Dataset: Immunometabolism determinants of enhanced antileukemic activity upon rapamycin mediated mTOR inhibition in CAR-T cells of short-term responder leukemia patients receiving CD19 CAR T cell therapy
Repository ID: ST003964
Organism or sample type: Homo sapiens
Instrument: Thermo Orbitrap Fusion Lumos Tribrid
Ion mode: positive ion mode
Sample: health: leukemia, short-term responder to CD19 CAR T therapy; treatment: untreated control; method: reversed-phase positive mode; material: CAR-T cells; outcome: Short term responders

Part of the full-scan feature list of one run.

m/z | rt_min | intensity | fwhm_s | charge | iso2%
131.1179 | 3.35 | 3.0e5 | 34 | - | -
137.1325 | 3.37 | 5.3e5 | 9 | - | -
128.9507 | 3.38 | 1.0e6 | 12 | 1 | -
118.9426 | 3.38 | 5.7e5 | 3 | - | -
138.9860 | 3.38 | 5.0e5 | 33 | - | -
126.1364 | 3.38 | 3.2e5 | 2 | - | -
102.9702 | 3.39 | 3.1e5 | 6 | - | -
126.1364 | 3.42 | 3.4e5 | 9 | - | -
113.9637 | 3.44 | 2.2e6 | 10 | - | -
123.0804 | 3.46 | 4.7e5 | 7 | - | -
128.0192 | 3.47 | 6.3e5 | 9 | - | -
118.9426 | 3.47 | 6.1e5 | 5 | - | -
102.9702 | 3.49 | 3.2e5 | 4 | - | -
135.9454 | 3.50 | 1.1e6 | 15 | - | -
113.9637 | 3.51 | 2.2e6 | 7 | - | -
118.9426 | 3.51 | 6.6e5 | 2 | - | -
137.1325 | 3.51 | 5.7e5 | 8 | - | -
125.9862 | 3.54 | 9.1e5 | 23 | 1 | -
118.9426 | 3.55 | 6.6e5 | 2 | - | -
217.9596 | 3.59 | 3.2e5 | 172 | - | -
126.1365 | 3.60 | 4.0e5 | 23 | - | -
102.9702 | 3.60 | 3.1e5 | 4 | - | -
123.0804 | 3.62 | 4.9e5 | 18 | - | -
128.0192 | 3.63 | 6.3e5 | 11 | - | -
116.9661 | 3.64 | 1.5e6 | 7 | - | -
137.9869 | 3.64 | 5.4e5 | 5 | - | -
110.0087 | 3.67 | 4.2e5 | 17 | - | -
118.9426 | 3.68 | 7.3e5 | 8 | - | -
128.9507 | 3.71 | 9.9e5 | 19 | - | -
118.9426 | 3.72 | 7.8e5 | 2 | - | -
137.1325 | 3.72 | 5.5e5 | 7 | - | -
102.9702 | 3.72 | 3.4e5 | 5 | - | -
137.1325 | 3.76 | 5.1e5 | 4 | - | -
118.9426 | 3.78 | 8.5e5 | 6 | - | -
102.9702 | 3.80 | 3.9e5 | 11 | - | -
128.0192 | 3.82 | 6.3e5 | 12 | - | -
137.1325 | 3.85 | 5.5e5 | 4 | - | -
135.9454 | 3.88 | 1.2e6 | 22 | - | -
128.9507 | 3.90 | 8.3e5 | 5 | - | -
116.9662 | 3.91 | 1.6e6 | 18 | - | -
137.1325 | 3.91 | 5.4e5 | 8 | - | -
107.9504 | 3.91 | 3.1e5 | 87 | - | -
143.9968 | 3.94 | 3.1e5 | 91 | - | -
118.9426 | 3.95 | 9.2e5 | 7 | - | -
128.0192 | 3.95 | 6.2e5 | 6 | - | -
138.9860 | 3.95 | 4.7e5 | 33 | - | -
113.9637 | 3.97 | 2.0e6 | 4 | - | -
116.9662 | 3.97 | 1.7e6 | 5 | - | -
128.9507 | 3.98 | 9.1e5 | 6 | - | -
107.9504 | 3.98 | 3.3e5 | 9 | - | -
128.0192 | 4.00 | 6.6e5 | 4 | - | -
128.0194 | 4.03 | 5.5e5 | 6 | - | -
135.9454 | 4.07 | 1.4e6 | 11 | - | -
110.0087 | 4.07 | 4.3e5 | 24 | - | -
128.9508 | 4.08 | 9.1e5 | 24 | - | -
113.9637 | 4.09 | 2.0e6 | 24 | - | -
118.9426 | 4.09 | 9.9e5 | 9 | - | -
125.9862 | 4.14 | 1.1e6 | 43 | - | -
137.9869 | 4.14 | 5.4e5 | 36 | - | -
123.0804 | 4.14 | 4.9e5 | 10 | - | -
179.0353 | 4.14 | 3.4e5 | 2 | - | -
107.9504 | 4.15 | 3.4e5 | 7 | - | -
128.0192 | 4.21 | 5.7e5 | 9 | - | -
102.9702 | 4.21 | 4.9e5 | 10 | - | -
107.9504 | 4.24 | 3.8e5 | 5 | - | -
123.0804 | 4.30 | 4.8e5 | 5 | - | -
102.9702 | 4.30 | 4.5e5 | 5 | - | -
107.9504 | 4.30 | 3.8e5 | 4 | - | -
128.0192 | 4.32 | 5.7e5 | 2 | - | -
118.0862 | 4.34 | 1.5e6 | 89 | - | -
140.9821 | 4.37 | 3.5e5 | 19 | - | -
136.9532 | 4.38 | 4.4e5 | 37 | - | -
125.9862 | 4.40 | 9.2e5 | 17 | - | -
102.9702 | 4.41 | 5.5e5 | 7 | - | -
123.0804 | 4.46 | 4.9e5 | 7 | - | -
137.1325 | 4.47 | 6.8e5 | 29 | - | -
138.9860 | 4.50 | 4.4e5 | 9 | - | -
113.9639 | 4.51 | 1.4e6 | 4 | - | -
118.0862 | 4.53 | 1.4e6 | 9 | - | -
123.0804 | 4.54 | 4.8e5 | 9 | - | -
102.9702 | 4.59 | 6.0e5 | 12 | - | -
113.9637 | 4.64 | 1.5e6 | 5 | - | -
137.1324 | 4.65 | 5.7e5 | 3 | - | -
128.9507 | 4.67 | 7.4e5 | 34 | - | -
102.9702 | 4.67 | 6.2e5 | 11 | - | -
123.0804 | 4.69 | 4.6e5 | 5 | - | -
137.1325 | 4.70 | 6.5e5 | 5 | - | -
113.9637 | 4.71 | 1.6e6 | 7 | - | -
153.1274 | 4.71 | 1.1e6 | 105 | - | -
138.9860 | 4.71 | 4.7e5 | 31 | - | -
135.9454 | 4.72 | 2.2e6 | 39 | - | -
118.0862 | 4.72 | 1.5e6 | 20 | - | -
128.0192 | 4.76 | 5.7e5 | 6 | - | -
123.0804 | 4.77 | 5.0e5 | 5 | 1 | -
143.9590 | 4.78 | 3.5e5 | 64 | - | -
118.9426 | 4.81 | 1.9e6 | 57 | - | -
107.9504 | 4.81 | 5.0e5 | 12 | - | -
126.9505 | 4.81 | 3.4e5 | 46 | - | -
113.9639 | 4.82 | 1.4e6 | 3 | - | -
102.9702 | 4.85 | 6.6e5 | 4 | - | -
